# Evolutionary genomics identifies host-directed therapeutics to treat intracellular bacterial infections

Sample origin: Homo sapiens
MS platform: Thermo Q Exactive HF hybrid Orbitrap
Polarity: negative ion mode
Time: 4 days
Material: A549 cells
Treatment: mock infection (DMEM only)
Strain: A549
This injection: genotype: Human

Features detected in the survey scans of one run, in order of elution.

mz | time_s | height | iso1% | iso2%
313.175 | 77 | 1.7e5 | - | -
183.012 | 77 | 1.5e5 | - | -
215.959 | 77 | 1.4e5 | - | -
77.793 | 77 | 1.1e5 | - | -
275.824 | 78 | 1.2e6 | - | -
238.858 | 78 | 1.2e6 | - | -
273.827 | 78 | 1.2e6 | - | -
145.087 | 78 | 1.0e6 | - | -
115.040 | 78 | 4.5e5 | - | -
87.009 | 78 | 4.4e5 | - | -
201.802 | 78 | 4.2e5 | - | -
309.901 | 79 | 1.3e6 | - | -
215.129 | 79 | 1.2e6 | - | -
258.916 | 79 | 1.1e6 | - | -
152.978 | 79 | 1.0e6 | - | -
429.859 | 79 | 8.3e5 | - | -
112.648 | 79 | 7.9e5 | - | -
452.850 | 79 | 7.4e5 | - | -
326.903 | 79 | 7.2e5 | - | -
62.241 | 79 | 6.3e5 | - | -
353.840 | 79 | 6.0e5 | - | -
532.867 | 79 | 4.8e5 | - | -
367.906 | 79 | 4.6e5 | - | -
520.910 | 79 | 4.1e5 | - | -
425.162 | 79 | 2.6e5 | - | -
351.843 | 79 | 1.3e6 | - | -
392.896 | 79 | 1.1e6 | - | -
447.144 | 79 | 1.1e6 | - | -
264.934 | 79 | 9.6e5 | - | -
507.876 | 79 | 9.3e5 | - | -
158.991 | 79 | 9.2e5 | - | -
212.911 | 79 | 7.2e5 | - | -
318.872 | 79 | 6.5e5 | - | -
393.894 | 79 | 5.7e5 | - | -
666.840 | 79 | 2.9e5 | - | -
240.855 | 80 | 9.3e5 | - | -
333.838 | 80 | 5.4e5 | - | -
248.040 | 80 | 2.7e5 | - | -
433.128 | 80 | 7.3e5 | - | -
335.835 | 80 | 4.5e5 | - | -
90.988 | 80 | 2.4e5 | - | -
277.821 | 80 | 3.7e5 | - | -
189.858 | 81 | 2.3e5 | - | -
170.871 | 81 | 1.5e5 | - | -
113.061 | 81 | 5.6e5 | - | -
187.861 | 81 | 4.2e5 | - | -
132.868 | 81 | 3.0e5 | - | -
143.035 | 82 | 1.3e6 | - | -
228.161 | 82 | 7.7e5 | - | -
152.986 | 82 | 7.0e5 | - | -
99.045 | 82 | 2.4e5 | - | -
227.092 | 82 | 1.7e5 | - | -
196.011 | 82 | 5.4e5 | - | -
465.211 | 82 | 4.6e5 | - | -
179.035 | 82 | 1.5e5 | - | -
345.156 | 82 | 1.3e5 | - | -
127.040 | 82 | 1.2e5 | - | -
269.176 | 82 | 1.1e5 | - | -
185.082 | 83 | 1.1e6 | 8 | -
85.030 | 83 | 9.6e5 | - | -
214.145 | 83 | 8.4e5 | - | -
215.093 | 83 | 8.1e5 | 8 | -
321.092 | 83 | 7.8e5 | 12 | -
115.076 | 83 | 5.9e5 | - | -
199.098 | 83 | 5.0e5 | - | -
138.056 | 83 | 5.0e5 | - | -
243.124 | 83 | 4.7e5 | - | -
125.024 | 83 | 4.6e5 | - | -
201.077 | 83 | 4.5e5 | - | -
241.145 | 83 | 4.1e5 | - | -
112.999 | 83 | 3.9e5 | - | -
257.140 | 83 | 3.8e5 | - | -
229.108 | 83 | 3.6e5 | - | -
197.049 | 83 | 3.5e5 | - | -
353.234 | 83 | 3.5e5 | - | -
213.113 | 83 | 3.1e5 | - | -
200.129 | 83 | 3.0e5 | - | -
164.035 | 83 | 3.0e5 | - | -
231.160 | 83 | 2.8e5 | - | -
273.135 | 83 | 2.5e5 | - | -
259.112 | 83 | 2.5e5 | - | -
257.103 | 83 | 2.3e5 | - | -
217.145 | 83 | 2.3e5 | - | -
71.014 | 83 | 2.3e5 | - | -
182.046 | 83 | 2.2e5 | - | -
225.008 | 83 | 2.2e5 | - | -
191.014 | 83 | 2.0e5 | - | -
287.150 | 83 | 2.0e5 | - | -
241.108 | 83 | 2.0e5 | - | -
183.033 | 83 | 1.9e5 | - | -
400.134 | 83 | 1.7e5 | - | -
259.119 | 83 | 1.7e5 | - | -
283.155 | 83 | 1.6e5 | - | -
255.088 | 83 | 1.6e5 | - | -
211.097 | 83 | 1.5e5 | - | -
281.176 | 83 | 1.5e5 | - | -
301.202 | 83 | 1.5e5 | - | -
125.097 | 83 | 1.5e5 | - | -
269.140 | 83 | 1.4e5 | - | -
213.078 | 83 | 1.4e5 | - | -
233.103 | 83 | 1.4e5 | - | -
96.960 | 83 | 1.4e5 | - | -
92.996 | 83 | 1.4e5 | - | -
287.114 | 83 | 1.3e5 | - | -
349.013 | 83 | 1.3e5 | - | -
271.119 | 83 | 1.3e5 | - | -
243.087 | 83 | 1.2e5 | - | -
285.134 | 83 | 1.2e5 | - | -
245.103 | 83 | 1.2e5 | - | -
199.061 | 83 | 1.2e5 | - | -
263.114 | 83 | 1.2e5 | - | -
169.087 | 83 | 1.1e5 | - | -
111.082 | 83 | 1.1e5 | - | -
247.093 | 83 | 1.1e5 | - | -
283.119 | 83 | 1.0e5 | - | -
381.019 | 83 | 1.0e5 | - | -
327.182 | 83 | 1.0e5 | - | -
116.007 | 83 | 1.0e5 | - | -
351.009 | 83 | 1.0e5 | - | -
144.992 | 83 | 1.1e6 | - | -
333.113 | 83 | 1.0e6 | - | -
127.001 | 83 | 7.8e5 | - | -
502.252 | 83 | 7.2e5 | - | -
279.081 | 83 | 7.0e5 | 14 | -
229.145 | 83 | 6.1e5 | - | -
143.071 | 83 | 5.9e5 | - | -
180.034 | 83 | 5.7e5 | - | -
124.991 | 83 | 5.3e5 | - | -
258.153 | 83 | 5.1e5 | - | -
369.228 | 83 | 5.0e5 | 22 | -
159.007 | 83 | 5.0e5 | - | -
249.153 | 83 | 4.8e5 | - | -
269.131 | 83 | 4.7e5 | - | -
145.051 | 83 | 4.4e5 | - | -
227.129 | 83 | 4.1e5 | - | -
328.232 | 83 | 4.1e5 | 32 | -
201.088 | 83 | 4.1e5 | - | -
172.098 | 83 | 4.0e5 | - | -
95.025 | 83 | 3.7e5 | - | -
203.129 | 83 | 3.5e5 | - | -
291.120 | 83 | 3.4e5 | - | -
371.060 | 83 | 3.3e5 | - | -
167.979 | 83 | 3.2e5 | - | -
141.017 | 83 | 3.0e5 | - | -
376.173 | 83 | 2.8e5 | - | -
447.106 | 83 | 2.8e5 | - | -
390.269 | 83 | 2.8e5 | - | -
245.140 | 83 | 2.8e5 | - | -
297.171 | 83 | 2.6e5 | - | -
388.253 | 83 | 2.5e5 | - | -
259.155 | 83 | 2.4e5 | - | -
155.071 | 83 | 2.4e5 | - | -
157.087 | 83 | 2.0e5 | - | -
261.134 | 83 | 1.9e5 | - | -
142.996 | 83 | 1.8e5 | - | -
341.161 | 83 | 1.7e5 | - | -
286.185 | 83 | 1.7e5 | - | -
197.082 | 83 | 1.6e5 | - | -
285.171 | 83 | 1.6e5 | - | -
371.244 | 83 | 1.6e5 | - | -
325.166 | 83 | 1.6e5 | - | -
332.174 | 83 | 1.6e5 | - | -
255.124 | 83 | 1.6e5 | - | -
217.108 | 83 | 1.5e5 | - | -
456.247 | 83 | 1.4e5 | - | -
747.520 | 83 | 1.3e5 | - | -
359.107 | 83 | 1.3e5 | - | -
275.150 | 83 | 1.3e5 | - | -
259.082 | 83 | 1.2e5 | - | -
253.075 | 83 | 1.2e5 | - | -
287.187 | 83 | 1.2e5 | - | -
463.023 | 83 | 1.2e5 | - | -
495.029 | 83 | 1.2e5 | - | -
239.129 | 83 | 1.0e5 | - | -
776.546 | 83 | 1.3e6 | 43 | 19
804.577 | 83 | 8.1e5 | 46 | 15
244.138 | 83 | 5.9e5 | - | -
188.111 | 83 | 5.6e5 | - | -
802.562 | 83 | 5.5e5 | 52 | -
774.531 | 83 | 4.0e5 | 37 | -
830.593 | 83 | 2.3e5 | 52 | -
90.988 | 83 | 2.1e5 | - | -
403.184 | 83 | 2.1e5 | - | -
277.104 | 83 | 2.0e5 | - | -
277.122 | 83 | 1.8e5 | - | -
444.160 | 83 | 1.6e5 | - | -
231.099 | 83 | 1.2e5 | - | -
790.597 | 83 | 1.1e5 | - | -
763.569 | 83 | 1.0e5 | - | -
345.092 | 84 | 1.3e5 | - | -
748.515 | 84 | 2.2e5 | - | -
147.064 | 84 | 2.2e5 | - | -
447.135 | 84 | 2.1e5 | - | -
248.080 | 84 | 1.8e5 | - | -
750.530 | 85 | 2.7e5 | 41 | -
134.865 | 85 | 9.4e5 | - | -
98.907 | 85 | 1.1e5 | - | -
117.056 | 85 | 1.0e6 | - | -
136.863 | 86 | 1.1e6 | - | -
336.859 | 86 | 2.1e5 | 11 | 37
138.860 | 86 | 1.5e5 | - | -
180.900 | 86 | 7.1e5 | - | -
84.951 | 86 | 5.1e5 | - | -
98.025 | 86 | 3.2e5 | - | -
188.933 | 86 | 2.7e5 | - | -
182.896 | 86 | 2.2e5 | - | -
240.911 | 86 | 1.8e5 | - | -
291.007 | 86 | 1.6e5 | - | -
96.970 | 86 | 1.4e5 | - | -
144.943 | 86 | 1.3e5 | - | -
163.040 | 86 | 1.2e5 | - | -
273.017 | 86 | 1.1e5 | - | -
341.004 | 86 | 1.1e5 | - | -
109.011 | 86 | 1.1e5 | - | -
386.841 | 86 | 1.1e5 | - | -
165.022 | 86 | 1.1e5 | - | -
194.924 | 86 | 1.0e5 | - | -
94.995 | 87 | 1.1e6 | - | -
170.871 | 87 | 6.9e5 | - | -
172.868 | 87 | 4.2e5 | - | -
126.881 | 87 | 3.4e5 | - | -
136.910 | 87 | 2.4e5 | - | -
128.878 | 87 | 2.2e5 | - | -
191.932 | 87 | 1.2e5 | 24 | -
192.929 | 88 | 2.5e5 | - | -
189.932 | 88 | 1.7e5 | - | -
258.916 | 88 | 2.6e5 | - | -
228.070 | 88 | 1.9e5 | - | -
141.868 | 88 | 1.6e5 | - | -
87.925 | 88 | 1.2e5 | - | -
155.035 | 88 | 1.0e5 | - | -
214.880 | 88 | 1.5e5 | - | -
207.919 | 88 | 1.2e5 | - | -
240.855 | 88 | 1.1e5 | - | -
197.890 | 88 | 1.1e5 | - | -
191.855 | 89 | 1.8e5 | - | -
140.986 | 89 | 2.8e5 | - | -
161.842 | 89 | 1.6e5 | - | -
238.858 | 89 | 1.5e5 | - | -
158.847 | 90 | 4.0e5 | - | -
299.919 | 90 | 2.8e5 | - | -
83.036 | 90 | 2.1e5 | - | -
117.078 | 90 | 1.9e5 | - | -
166.833 | 90 | 1.7e5 | - | -
233.930 | 90 | 1.0e5 | - | -
118.059 | 90 | 6.4e5 | 13 | -
134.047 | 90 | 2.7e5 | - | -
242.929 | 90 | 1.8e5 | - | -
244.925 | 90 | 1.2e5 | - | -
129.056 | 91 | 7.9e5 | - | -
185.043 | 91 | 4.0e5 | - | -
216.980 | 91 | 3.0e5 | - | -
206.952 | 91 | 1.8e5 | - | -
390.870 | 91 | 1.0e5 | - | -
229.937 | 91 | 1.5e5 | - | -
175.014 | 91 | 1.3e5 | - | -
241.921 | 91 | 3.3e5 | - | -
243.918 | 91 | 2.3e5 | - | -
298.807 | 92 | 1.6e5 | - | -
315.833 | 92 | 1.3e5 | - | -
199.978 | 92 | 1.2e5 | - | -
297.869 | 92 | 1.6e5 | - | -
159.066 | 93 | 1.1e6 | 8 | -
97.066 | 93 | 7.3e5 | 7 | -
227.054 | 93 | 1.1e5 | - | -
101.024 | 93 | 3.9e5 | - | -
283.931 | 93 | 1.3e5 | - | -
129.056 | 94 | 1.2e6 | - | -
61.988 | 94 | 1.2e6 | - | -
299.866 | 94 | 1.8e5 | - | -
167.837 | 94 | 1.1e5 | - | -
259.816 | 94 | 8.5e5 | - | -
209.834 | 94 | 2.4e5 | - | -
219.845 | 94 | 1.8e5 | - | -
112.964 | 94 | 1.3e5 | - | -
317.830 | 94 | 1.3e5 | - | -
221.842 | 94 | 1.2e5 | - | -
267.848 | 94 | 1.2e5 | - | -
99.045 | 95 | 1.4e5 | - | -
169.834 | 95 | 1.2e5 | - | -
116.928 | 95 | 1.2e6 | - | -
100.934 | 95 | 1.1e6 | - | -
173.926 | 95 | 3.4e5 | - | -
163.897 | 95 | 2.7e5 | - | -
143.035 | 95 | 2.4e5 | - | -
258.819 | 95 | 1.8e5 | - | -
265.851 | 95 | 1.8e5 | - | -
253.827 | 95 | 1.6e5 | - | -
117.929 | 95 | 1.3e5 | - | -
261.892 | 95 | 1.1e5 | - | -
83.025 | 96 | 3.2e5 | - | -
102.957 | 96 | 3.0e5 | - | -
217.866 | 96 | 1.9e5 | - | -
129.056 | 96 | 1.4e6 | - | -
205.840 | 96 | 7.3e5 | - | -
207.837 | 96 | 6.9e5 | - | -
221.903 | 96 | 3.4e5 | - | -
94.925 | 96 | 2.4e5 | - | -
256.822 | 96 | 1.8e5 | - | -
261.813 | 96 | 1.2e5 | - | -
92.928 | 96 | 3.4e5 | - | -
215.868 | 96 | 2.9e5 | - | -
104.954 | 97 | 1.1e5 | - | -
223.900 | 98 | 1.2e5 | - | -
126.881 | 98 | 1.5e5 | - | -
82.954 | 99 | 7.0e5 | - | -
128.959 | 99 | 1.0e5 | - | -
299.068 | 100 | 2.6e5 | 13 | -
121.029 | 101 | 5.3e5 | - | -
91.020 | 101 | 1.8e5 | - | -
267.058 | 101 | 4.8e5 | 15 | -
145.051 | 101 | 3.3e5 | - | -
289.040 | 101 | 2.3e5 | - | -
181.048 | 101 | 1.1e5 | - | -
331.006 | 102 | 1.5e5 | - | -
197.093 | 102 | 4.6e5 | 13 | -
84.951 | 102 | 4.0e5 | - | -
269.055 | 102 | 1.7e5 | - | -
215.092 | 102 | 1.3e5 | - | -
137.036 | 103 | 1.2e6 | - | -
82.954 | 103 | 1.1e6 | - | -
119.947 | 103 | 2.7e5 | - | -
187.061 | 103 | 2.1e5 | - | -
171.027 | 103 | 2.0e5 | - | -
93.046 | 103 | 1.6e5 | - | -
185.093 | 103 | 1.2e5 | - | -
153.103 | 103 | 1.0e5 | - | -
129.019 | 103 | 1.1e6 | - | -
316.058 | 103 | 2.9e5 | - | -
202.965 | 103 | 1.6e5 | - | -
73.029 | 103 | 1.5e5 | - | -
227.905 | 103 | 1.4e5 | - | -
185.963 | 103 | 1.3e5 | - | -
245.103 | 103 | 1.2e5 | - | -
209.046 | 104 | 1.0e6 | - | -
91.019 | 104 | 2.5e5 | - | -
197.890 | 104 | 1.6e5 | - | -
85.030 | 104 | 1.3e5 | - | -
185.866 | 104 | 2.1e5 | - | -
167.932 | 104 | 1.9e5 | - | -
171.066 | 104 | 1.3e5 | - | -
175.981 | 104 | 1.0e5 | - | -
115.004 | 105 | 6.1e5 | - | -
191.855 | 105 | 3.2e5 | - | -
210.049 | 105 | 1.3e5 | - | -
141.868 | 105 | 3.2e5 | - | -
90.987 | 106 | 2.4e5 | - | -
143.865 | 106 | 2.1e5 | - | -
207.919 | 107 | 6.8e5 | - | -
103.920 | 107 | 3.1e5 | - | -
214.936 | 107 | 1.2e5 | - | -
129.976 | 108 | 3.0e5 | - | -
103.920 | 108 | 4.4e5 | - | -
227.905 | 109 | 1.7e5 | - | -
193.911 | 109 | 1.5e5 | - | -
249.922 | 109 | 2.4e5 | - | -
224.909 | 109 | 6.9e5 | - | -
122.894 | 109 | 4.4e5 | - | -
247.892 | 109 | 3.4e5 | - | -
186.898 | 109 | 2.5e5 | - | -
244.897 | 109 | 2.2e5 | - | -
82.972 | 109 | 2.1e5 | - | -
213.917 | 109 | 2.0e5 | - | -
60.476 | 109 | 2.0e5 | - | -
198.808 | 109 | 1.5e5 | - | -
379.866 | 109 | 1.5e5 | - | -
229.901 | 109 | 1.4e5 | - | -
204.932 | 109 | 1.4e5 | - | -
509.069 | 109 | 1.2e5 | - | -
170.884 | 110 | 2.8e5 | - | -
60.475 | 110 | 2.6e5 | - | -
265.912 | 110 | 2.1e5 | - | -
91.020 | 111 | 2.2e5 | - | -
241.888 | 112 | 1.7e5 | - | -
616.239 | 112 | 1.0e5 | - | -
146.939 | 112 | 4.3e5 | - | -
241.969 | 112 | 2.9e5 | - | -
241.884 | 112 | 1.9e5 | - | -
226.909 | 112 | 1.7e5 | - | -
163.929 | 112 | 1.4e5 | - | -
61.997 | 113 | 9.1e5 | - | -
241.832 | 113 | 2.7e5 | - | -
90.988 | 113 | 1.8e5 | - | -
254.136 | 113 | 1.2e5 | - | -
61.980 | 114 | 1.2e6 | - | -
241.913 | 114 | 1.9e5 | - | -
333.900 | 114 | 1.1e5 | - | -
284.838 | 115 | 2.7e5 | - | -
241.966 | 115 | 2.5e5 | - | -
149.913 | 115 | 1.9e5 | - | -
234.856 | 115 | 1.6e5 | - | -
61.979 | 115 | 1.3e6 | - | -
241.829 | 115 | 2.8e5 | - | -
316.909 | 115 | 1.5e5 | - | -
124.891 | 115 | 1.3e5 | - | -
231.943 | 116 | 1.1e6 | - | -
168.887 | 116 | 9.2e5 | - | -
212.885 | 116 | 7.6e5 | - | -
103.920 | 116 | 4.7e5 | - | -
232.859 | 116 | 2.5e5 | - | -
